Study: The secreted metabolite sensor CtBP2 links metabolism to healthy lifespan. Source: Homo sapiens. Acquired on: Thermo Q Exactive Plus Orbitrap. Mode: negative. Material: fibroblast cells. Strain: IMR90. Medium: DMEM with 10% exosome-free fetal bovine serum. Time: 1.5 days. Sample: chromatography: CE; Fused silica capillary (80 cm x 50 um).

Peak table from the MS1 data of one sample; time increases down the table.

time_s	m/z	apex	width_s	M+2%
288	232.970	1.7e4	3	-
288	200.980	1.1e4	3	-
289	96.960	3.7e4	11	-
289	116.072	2.7e5	4	-
289	148.044	1.0e5	4	-
289	228.064	5.1e3	3	-
290	74.025	2.4e5	4	-
290	423.171	2.5e4	2	-
290	364.154	2.3e4	3	-
290	257.107	1.5e4	2	-
290	78.959	3.4e5	5	-
290	119.050	1.1e4	5	-
290	75.561	9.7e3	4	-
290	304.044	8.7e3	5	-
290	279.039	7.5e3	11	-
290	365.135	7.0e3	4	-
290	507.979	6.3e3	3	-
290	494.104	5.7e3	4	-
290	592.081	5.5e3	5	-
291	214.048	2.8e5	4	2
291	118.051	2.6e5	4	-
291	203.082	2.0e5	5	-
291	194.946	7.0e4	11	-
291	290.091	3.0e4	4	-
291	312.025	3.0e4	3	-
291	116.050	2.3e4	5	-
291	108.012	1.9e4	4	-
291	410.002	5.9e3	4	-
291	142.066	8.4e3	4	-
291	426.161	8.0e3	4	-
292	163.061	5.7e4	3	-
292	533.191	1.6e4	7	-
292	115.999	1.0e4	6	-
292	75.561	1.0e4	3	-
292	118.051	3.2e5	3	-
292	227.104	6.5e3	3	-
292	503.180	5.4e3	2	-
292	446.188	5.3e3	5	-
293	377.025	7.0e4	17	4
293	119.035	1.1e4	5	-
293	149.046	9.6e3	6	-
293	371.136	9.0e3	13	-
293	277.033	8.6e3	8	-
293	565.193	7.7e3	5	-
293	283.067	6.6e3	3	-
293	337.077	6.5e3	7	-
293	223.046	5.8e3	6	-
293	481.091	5.3e3	7	-
293	448.167	5.1e3	10	-
293	71.014	1.2e4	6	-
293	383.114	1.1e4	9	-
293	1008.372	7.3e3	7	-
294	135.030	1.2e4	8	-
294	363.150	1.8e5	8	-
294	461.127	4.7e4	9	-
294	181.068	2.9e4	6	-
294	309.059	1.5e4	5	-
294	159.030	1.2e4	6	-
294	181.048	1.1e4	4	-
294	339.069	9.4e3	6	-
294	505.188	9.3e3	4	-
294	301.114	8.7e3	5	-
294	375.114	7.8e3	5	-
294	325.114	7.7e3	9	-
294	181.097	7.6e3	3	-
294	597.060	7.1e3	5	-
294	471.183	6.9e3	5	-
294	284.099	6.7e3	7	-
294	405.125	6.7e3	5	-
294	157.014	6.4e3	4	-
294	645.152	6.2e3	5	-
294	530.172	6.0e3	7	-
294	297.082	5.3e3	6	-
295	362.145	2.0e5	9	-
295	361.135	8.1e4	6	-
295	163.061	6.3e4	5	-
295	211.082	5.5e4	5	-
295	179.056	5.1e4	6	-
295	181.068	4.2e4	5	-
295	225.061	3.7e4	5	9
295	239.077	3.6e4	6	-
295	359.119	3.3e4	5	-
295	87.009	3.2e4	5	-
295	257.088	3.1e4	5	-
295	223.082	3.1e4	6	-
295	459.112	3.0e4	5	-
295	177.040	2.9e4	6	-
295	161.045	2.5e4	5	-
295	105.019	2.5e4	7	-
295	271.103	2.5e4	6	-
295	273.071	2.4e4	15	-
295	147.045	2.0e4	8	-
295	255.072	1.8e4	5	-
295	423.172	1.7e4	6	-
295	269.051	1.5e4	7	-
295	1007.369	1.5e4	7	-
295	193.035	1.5e4	5	-
295	207.051	1.4e4	7	-
295	241.087	1.2e4	6	-
295	341.108	1.1e4	6	-
